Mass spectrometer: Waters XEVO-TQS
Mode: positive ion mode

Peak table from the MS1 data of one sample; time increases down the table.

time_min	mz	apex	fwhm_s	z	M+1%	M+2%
6.95	587.452	7.9e7	8	-	-	-
6.98	565.877	8.8e7	10	-	-	-
6.98	499.998	8.6e7	6	-	-	-
6.98	477.654	8.5e7	6	-	-	-
6.98	498.845	8.3e7	6	-	-	-
6.98	565.813	8.2e7	10	-	-	-
6.98	542.893	8.2e7	8	-	-	-
6.98	544.045	7.9e7	10	-	-	-
6.98	566.005	7.8e7	10	-	-	-
6.98	544.109	7.5e7	10	-	-	-
6.98	477.782	7.5e7	10	-	-	-
6.98	542.829	7.3e7	10	-	-	-
6.98	477.718	7.1e7	10	-	-	-
6.98	477.846	6.8e7	10	-	-	-
6.98	477.910	5.3e7	10	-	-	-
7.02	717.989	8.8e7	8	-	-	-
7.02	762.226	8.7e7	8	-	-	-
7.02	762.290	8.4e7	6	-	-	-
7.02	717.925	8.4e7	8	-	-	-
7.02	847.818	8.4e7	6	-	-	-
7.02	718.053	7.9e7	8	-	-	-
7.02	718.117	7.6e7	8	-	-	-
7.02	718.181	7.0e7	8	-	-	-
7.02	715.748	6.9e7	8	-	-	-
7.02	718.245	6.6e7	8	-	-	-
7.02	718.309	6.4e7	8	-	-	-
7.02	674.136	5.1e7	8	-	-	-
7.05	673.687	8.7e7	8	-	-	-
7.05	540.460	8.6e7	6	-	-	-
7.05	629.450	8.5e7	8	-	-	-
7.05	585.083	8.1e7	6	-	-	-
7.05	629.514	7.9e7	8	-	-	-
7.05	673.751	7.8e7	8	-	-	-
7.05	585.147	7.7e7	6	-	-	-
7.05	540.524	7.7e7	6	-	-	-
7.05	585.211	7.6e7	6	-	-	-
7.05	629.578	7.6e7	8	-	-	-
7.05	673.815	7.4e7	8	-	-	-
7.05	540.780	5.1e7	6	-	-	-
7.05	630.026	4.4e7	6	-	-	-
7.15	58.881	4.6e7	16	-	-	-
7.15	59.009	4.5e7	10	-	-	-
7.15	58.945	4.4e7	10	-	-	-
7.15	59.073	4.2e7	10	-	-	-
7.15	59.201	3.9e7	8	-	-	-
7.15	58.753	3.8e7	10	-	-	-
7.15	58.689	3.4e7	8	-	-	-
7.22	363.560	4.0e7	33	-	-	-
7.26	634.059	8.7e7	8	-	-	-
7.26	634.699	8.5e7	6	-	-	-
7.26	590.717	8.4e7	8	-	-	-
7.26	678.489	8.3e7	8	-	-	-
7.26	678.553	8.2e7	6	-	-	-
7.26	635.147	8.2e7	6	-	-	-
7.26	634.827	8.2e7	10	-	-	-
7.26	590.845	8.0e7	8	-	-	-
7.26	678.425	8.0e7	8	-	-	-
7.26	634.891	8.0e7	8	-	-	-
7.26	634.763	7.9e7	8	-	-	-
7.26	590.781	7.9e7	8	-	-	-
7.26	678.169	7.8e7	6	-	-	-
7.26	635.019	7.7e7	6	-	-	-
7.26	635.083	7.7e7	6	-	-	-
7.26	678.361	7.6e7	6	-	-	-
7.26	678.105	7.5e7	6	-	-	-
7.26	591.101	7.5e7	6	-	-	-
7.26	546.926	7.4e7	8	-	-	-
7.26	678.297	7.4e7	8	-	-	-
7.26	591.037	7.3e7	8	-	-	-
7.26	678.617	7.3e7	8	-	-	-
7.26	678.041	7.2e7	6	-	-	-
7.26	678.233	7.2e7	8	-	-	-
7.26	546.862	7.0e7	8	-	-	-
7.26	589.885	6.8e7	8	-	-	-
7.26	722.278	5.9e7	8	-	-	-
7.26	633.931	5.8e7	8	-	-	-
7.26	677.977	5.3e7	8	-	-	-
7.26	464.913	3.8e7	8	-	-	-
7.26	462.864	3.5e7	8	-	-	-
7.26	464.593	3.5e7	8	-	-	-
7.26	464.657	3.4e7	8	-	-	-
7.26	464.849	3.3e7	8	-	-	-
7.26	462.608	2.4e7	8	-	-	-
7.29	546.030	8.7e7	8	-	-	-
7.29	546.094	8.4e7	8	-	-	-
7.29	546.478	8.2e7	8	-	-	-
7.29	545.966	8.0e7	8	-	-	-
7.29	546.606	7.1e7	8	-	-	-
7.29	502.431	6.9e7	8	-	-	-
7.29	545.902	6.7e7	8	-	-	-
7.29	502.367	6.7e7	8	-	-	-
7.29	502.303	6.2e7	8	-	-	-
7.29	502.239	6.2e7	8	-	-	-
7.29	546.734	6.0e7	8	-	-	-
7.29	502.623	5.6e7	10	-	-	-
7.29	458.318	4.2e7	10	-	-	-
7.29	658.771	3.6e7	24	-	-	-
7.29	659.155	2.9e7	16	-	-	-
7.29	659.283	2.2e7	16	-	-	-
7.32	658.515	4.3e7	24	-	-	-
7.32	658.707	3.9e7	27	-	-	-
7.32	658.131	3.6e7	22	-	-	-
7.32	658.195	3.6e7	20	-	-	-
7.32	658.259	3.6e7	18	-	-	-
7.32	570.486	3.6e7	10	-	-	-
7.32	570.358	3.5e7	10	-	-	-
7.32	658.003	3.4e7	22	-	-	-
7.32	658.067	3.4e7	22	-	-	-
7.32	570.422	3.4e7	10	-	-	-
7.32	658.323	3.4e7	18	-	-	-
7.32	658.835	3.3e7	22	-	-	-
7.32	658.963	3.3e7	22	-	-	-
7.32	659.091	3.2e7	22	-	-	-
7.32	570.166	3.1e7	8	-	-	-
7.32	658.899	3.1e7	22	-	-	-
7.32	659.219	2.7e7	16	-	-	-
7.32	788.345	1.8e7	14	-	-	-
7.36	658.579	4.2e7	24	-	-	-
7.36	658.451	3.7e7	20	-	-	-
7.36	570.294	3.7e7	10	-	-	-
7.36	658.387	3.6e7	20	-	-	-
7.36	526.119	3.2e7	8	-	-	-
7.36	526.375	3.2e7	8	-	-	-
7.36	570.230	3.1e7	8	-	-	-
7.36	570.102	3.1e7	8	-	-	-
7.36	570.550	3.0e7	10	-	-	-
7.36	659.475	1.9e7	14	-	-	-
7.39	657.939	3.8e7	24	-	-	-
7.39	659.027	3.1e7	20	-	-	-
7.39	526.503	2.9e7	8	-	-	-
7.39	482.583	2.8e7	8	-	-	-
7.39	482.263	2.7e7	8	-	-	-
7.39	805.502	2.6e7	8	-	-	-
7.43	717.413	3.7e7	10	-	-	-
7.43	717.477	3.4e7	8	-	-	-
7.46	628.681	5.1e7	18	-	-	-
7.46	628.745	4.8e7	20	-	-	-
7.46	673.239	4.1e7	12	-	-	-
7.46	627.913	4.0e7	14	-	-	-
7.46	628.873	4.0e7	22	-	-	-
7.46	673.175	3.9e7	14	-	-	-
7.46	673.303	3.5e7	8	-	-	-
7.46	673.367	3.1e7	8	-	-	-
7.46	673.431	2.9e7	10	-	-	-
7.49	584.443	5.2e7	27	-	-	-
7.49	628.937	4.3e7	18	-	-	-
7.49	629.002	4.0e7	18	-	-	-
7.49	583.931	3.3e7	24	-	-	-
7.53	731.817	7.9e7	8	-	-	-
7.53	584.315	6.2e7	18	-	-	-
7.53	584.379	6.0e7	22	-	-	-
7.53	584.187	5.8e7	20	-	-	-
7.53	584.059	5.5e7	22	-	-	-
7.53	584.507	5.4e7	20	-	-	-
7.53	584.251	5.4e7	22	-	-	-
7.53	584.123	5.4e7	24	-	-	-
7.53	584.955	5.2e7	12	-	-	-
7.53	584.635	5.0e7	18	-	-	-
7.53	584.699	5.0e7	14	-	-	-
7.53	147.386	4.7e7	18	-	-	-
7.53	583.995	4.5e7	35	-	-	-
7.53	584.763	4.4e7	20	-	-	-
7.53	585.019	4.4e7	8	-	-	-
7.53	629.066	4.0e7	14	-	-	-
7.53	585.147	4.0e7	8	-	-	-
7.53	584.827	3.7e7	10	-	-	-
7.53	629.129	3.5e7	10	-	-	-
7.53	629.194	3.2e7	12	-	-	-
7.56	540.268	6.7e7	16	-	-	-
7.56	540.332	6.6e7	16	-	-	-
7.56	644.046	6.5e7	6	-	-	-
7.56	540.076	6.4e7	14	-	-	-
7.56	540.204	6.3e7	16	-	-	-
7.56	540.460	6.2e7	18	-	-	-
7.56	540.588	6.1e7	16	-	-	-
7.56	540.396	6.1e7	16	-	-	-
7.56	540.524	5.9e7	16	-	-	-
7.56	540.012	5.7e7	12	-	-	-
7.56	584.571	5.1e7	22	-	-	-
7.56	145.465	4.9e7	12	-	-	-
7.56	540.716	4.8e7	8	-	-	-
7.56	540.972	4.7e7	10	-	-	-
7.56	584.891	4.4e7	16	-	-	-
7.56	540.908	4.4e7	8	-	-	-
7.56	539.948	4.3e7	14	-	-	-
7.56	540.780	4.3e7	10	-	-	-
7.56	541.036	4.1e7	8	-	-	-
7.56	540.844	4.0e7	8	-	-	-
7.56	585.083	3.7e7	12	-	-	-
7.60	540.140	5.8e7	16	-	-	-
7.60	496.348	5.0e7	12	-	-	-
7.60	540.652	4.7e7	14	-	-	-
7.60	496.284	4.5e7	14	-	-	-
7.60	496.412	4.5e7	10	-	-	-
7.60	496.220	4.4e7	10	-	-	-
7.60	496.477	4.3e7	10	-	-	-
7.60	496.541	4.3e7	8	-	-	-
7.60	496.092	4.0e7	8	-	-	-
7.60	496.028	3.9e7	10	-	-	-
7.60	495.964	3.7e7	8	-	-	-
7.60	541.100	3.4e7	8	-	-	-
7.60	58.881	3.3e7	8	-	-	-
7.60	59.201	3.2e7	8	-	-	-
7.63	496.156	4.0e7	10	-	-	-
7.63	496.605	3.9e7	8	-	-	-
7.63	496.669	3.5e7	8	-	-	-
7.66	686.491	4.5e7	10	-	-	-
7.66	686.427	4.5e7	10	-	-	-
7.66	686.299	4.3e7	10	-	-	-
7.66	686.555	4.1e7	10	-	-	-
7.66	686.171	4.1e7	8	-	-	-
7.66	686.363	4.0e7	10	-	-	-
7.66	686.683	3.8e7	8	-	-	-
7.66	686.107	3.8e7	8	-	-	-
7.66	686.235	3.7e7	8	-	-	-
7.66	686.747	3.6e7	8	-	-	-
7.66	643.022	3.6e7	8	-	-	-
7.66	643.086	3.6e7	8	-	-	-
7.66	686.939	2.8e7	8	-	-	-
7.70	642.382	5.5e7	12	-	-	-
7.70	642.318	5.3e7	12	-	-	-
7.70	642.446	5.2e7	12	-	-	-
7.70	642.254	5.0e7	10	-	-	-
7.70	642.638	4.9e7	10	-	-	-
7.70	642.190	4.8e7	12	-	-	-
7.70	642.574	4.8e7	10	-	-	-
7.70	642.126	4.7e7	12	-	-	-
7.70	642.062	4.7e7	10	-	-	-
7.70	642.702	4.2e7	10	-	-	-
7.70	642.766	3.7e7	8	-	-	-
7.70	641.998	3.7e7	10	-	-	-
7.70	642.894	3.7e7	8	-	-	-
7.70	642.830	3.6e7	8	-	-	-
7.70	598.912	3.5e7	8	-	-	-
7.70	598.976	3.4e7	10	-	-	-
7.70	599.104	3.2e7	8	-	-	-
7.70	659.219	2.6e7	18	-	-	-
7.73	598.464	6.5e7	12	-	-	-
7.73	598.400	6.4e7	12	-	-	-
7.73	598.272	6.4e7	10	-	-	-
7.73	598.528	6.2e7	10	-	-	-
7.73	598.336	5.9e7	10	-	-	-
7.73	598.208	5.7e7	12	-	-	-
7.73	598.592	5.7e7	10	-	-	-
7.73	598.080	5.6e7	10	-	-	-
7.73	598.656	5.6e7	10	-	-	-
7.73	598.144	5.2e7	12	-	-	-
7.73	598.016	5.2e7	10	-	-	-
7.73	642.510	5.1e7	10	-	-	-
7.73	598.720	4.7e7	10	-	-	-
7.73	597.952	4.3e7	10	-	-	-
7.73	598.848	4.0e7	8	-	-	-
7.73	598.784	4.0e7	10	-	-	-
7.73	832.454	3.1e7	8	-	-	-
7.73	832.326	2.9e7	8	-	-	-
7.73	599.168	2.8e7	8	-	-	-
7.73	832.646	2.7e7	8	-	-	-
7.77	554.545	6.2e7	22	-	-	-
7.77	554.417	6.1e7	10	-	-	-
7.77	554.353	5.8e7	10	-	-	-
7.77	554.289	5.6e7	10	-	-	-
7.77	554.481	5.1e7	10	-	-	-
7.77	554.161	4.7e7	10	-	-	-
7.77	554.609	4.6e7	8	-	-	-
7.77	554.033	4.6e7	10	-	-	-
7.77	554.097	4.6e7	10	-	-	-
7.77	553.969	4.6e7	8	-	-	-
7.77	744.429	4.3e7	14	-	-	-
7.77	554.673	4.3e7	10	-	-	-
7.77	554.737	4.2e7	8	-	-	-
7.77	744.364	4.1e7	10	-	-	-
7.77	744.621	4.1e7	10	-	-	-
7.77	744.236	3.9e7	12	-	-	-
7.77	744.493	3.9e7	10	-	-	-
7.77	744.557	3.8e7	12	-	-	-
7.77	744.172	3.8e7	12	-	-	-
7.77	744.108	3.6e7	10	-	-	-
7.77	744.685	3.5e7	10	-	-	-
7.77	554.801	3.5e7	8	-	-	-
7.77	599.040	3.2e7	8	-	-	-
7.77	744.749	3.1e7	8	-	-	-
7.77	554.993	2.6e7	8	-	-	-
7.77	573.431	2.5e7	12	-	-	-
7.77	551.344	2.4e7	10	-	-	-
7.80	700.319	4.6e7	27	-	-	-
7.80	744.300	4.1e7	12	-	-	-
7.80	510.370	3.8e7	10	-	-	-
7.80	510.498	3.8e7	8	-	-	-
7.80	510.306	3.7e7	10	-	-	-
7.80	510.242	3.6e7	12	-	-	-
7.80	510.434	3.6e7	8	-	-	-
7.80	510.562	3.3e7	8	-	-	-
7.80	509.985	2.9e7	8	-	-	-
7.83	700.448	4.7e7	12	-	-	-
7.83	700.576	4.6e7	12	-	-	-
7.83	700.191	4.5e7	12	-	-	-
7.83	700.255	4.4e7	12	-	-	-
7.83	700.384	4.4e7	29	-	-	-
7.83	700.512	4.3e7	27	-	-	-
7.83	700.640	4.3e7	10	-	-	-
7.83	700.127	4.0e7	14	-	-	-
7.83	700.704	3.7e7	10	-	-	-
7.83	510.177	3.5e7	8	-	-	-
7.83	701.024	3.3e7	8	-	-	-
7.83	699.999	3.1e7	10	-	-	-
7.83	510.113	3.0e7	8	-	-	-
7.87	59.009	3.1e7	8	-	-	-
7.87	510.049	2.7e7	12	-	-	-
7.90	612.484	3.5e7	12	-	-	-
7.94	145.465	5.9e7	10	-	-	-
7.94	612.100	3.4e7	14	-	-	-
7.94	612.356	3.4e7	18	-	-	-
7.94	612.292	3.3e7	14	-	-	-
7.94	612.420	3.2e7	20	-	-	-
7.94	612.548	3.2e7	8	-	-	-
7.94	363.624	2.8e7	10	-	-	-
7.97	147.450	3.4e7	10	-	-	-
8.00	568.502	2.8e7	8	-	-	-
8.00	251.763	2.7e7	12	-	-	-
8.04	554.225	8.4e7	10	-	-	-
8.07	268.988	4.4e7	24	-	-	-
8.07	269.052	4.3e7	27	-	-	-
8.07	269.180	4.3e7	22	-	-	-
8.07	268.924	4.1e7	22	-	-	-
8.07	269.116	4.1e7	22	-	-	-
8.07	269.244	4.0e7	22	-	-	-
8.07	802.109	3.5e7	22	-	-	-
8.07	759.857	3.3e7	18	-	-	-
8.07	568.310	2.7e7	12	-	-	-
8.11	414.909	4.4e7	12	-	-	-
8.11	414.973	4.2e7	8	-	-	-
8.11	801.405	4.2e7	18	-	-	-
8.11	801.277	4.1e7	18	-	-	-
8.11	414.781	4.1e7	10	-	-	-
8.11	801.789	3.9e7	16	-	-	-
8.11	268.796	3.9e7	18	-	-	-
8.11	802.365	3.8e7	22	-	-	-
8.11	801.341	3.7e7	18	-	-	-
8.11	268.860	3.7e7	27	-	-	-
8.11	414.653	3.6e7	10	-	-	-
8.11	671.959	3.6e7	59	-	-	-
8.11	802.429	3.6e7	22	-	-	-
8.11	817.409	3.5e7	20	-	-	-
8.11	817.473	3.5e7	18	-	-	-
8.11	715.876	3.5e7	41	-	-	-
8.11	803.902	3.5e7	57	-	-	-
8.11	802.493	3.4e7	18	-	-	-
8.11	802.301	3.4e7	20	-	-	-
8.11	801.917	3.3e7	14	-	-	-
8.11	801.149	3.3e7	8	-	-	-
8.11	802.173	3.3e7	22	-	-	-
8.11	802.621	3.1e7	18	-	-	-
8.11	817.537	3.0e7	12	-	-	-
8.11	801.981	2.9e7	12	-	-	-
8.11	251.891	2.7e7	12	-	-	-
8.11	252.147	2.7e7	12	-	-	-
8.14	813.120	4.8e7	18	-	-	-
8.14	801.533	4.8e7	16	-	-	-
8.14	801.725	4.4e7	16	-	-	-
8.14	801.469	4.3e7	16	-	-	-
8.14	801.597	4.3e7	16	-	-	-
8.14	801.661	4.2e7	18	-	-	-
8.14	801.213	3.8e7	16	-	-	-
8.14	814.721	3.8e7	18	-	-	-
8.14	814.913	3.7e7	18	-	-	-
8.14	813.056	3.7e7	18	-	-	-
8.14	814.785	3.6e7	12	-	-	-
8.14	802.045	3.4e7	18	-	-	-
8.14	814.849	3.3e7	12	-	-	-
8.14	761.457	3.3e7	33	-	-	-
8.14	802.557	3.2e7	18	-	-	-
8.14	671.895	3.1e7	35	-	-	-
8.14	786.937	3.1e7	8	-	-	-
8.14	252.083	2.9e7	12	-	-	-
8.14	252.019	2.9e7	16	-	-	-
8.14	251.827	2.8e7	12	-	-	-
8.17	759.921	3.7e7	39	-	-	-
8.17	269.308	3.6e7	22	-	-	-
8.17	801.853	3.4e7	16	-	-	-
8.21	658.771	4.5e7	61	-	-	-
8.21	658.707	4.4e7	61	-	-	-
8.21	658.451	4.2e7	61	-	-	-
8.21	659.155	3.5e7	41	-	-	-
8.21	672.855	3.2e7	14	-	-	-
8.21	761.329	3.1e7	41	-	-	-
8.21	672.983	3.1e7	8	-	-	-
8.24	269.372	4.5e7	22	-	-	-
8.24	658.579	4.4e7	61	-	-	-
8.24	817.281	4.1e7	22	-	-	-
8.24	269.436	3.2e7	22	-	-	-
8.28	805.310	3.5e7	45	-	-	-
8.28	672.919	3.1e7	10	-	-	-
8.28	805.374	3.1e7	35	-	-	-
8.28	805.438	3.0e7	35	-	-	-
8.31	657.874	5.6e7	98	-	-	-
8.31	658.515	5.0e7	61	-	-	-
8.31	760.753	3.6e7	43	-	-	-
8.31	659.283	3.3e7	12	-	-	-
8.34	363.496	6.7e7	41	-	-	-
8.34	358.245	6.4e7	10	-	-	-
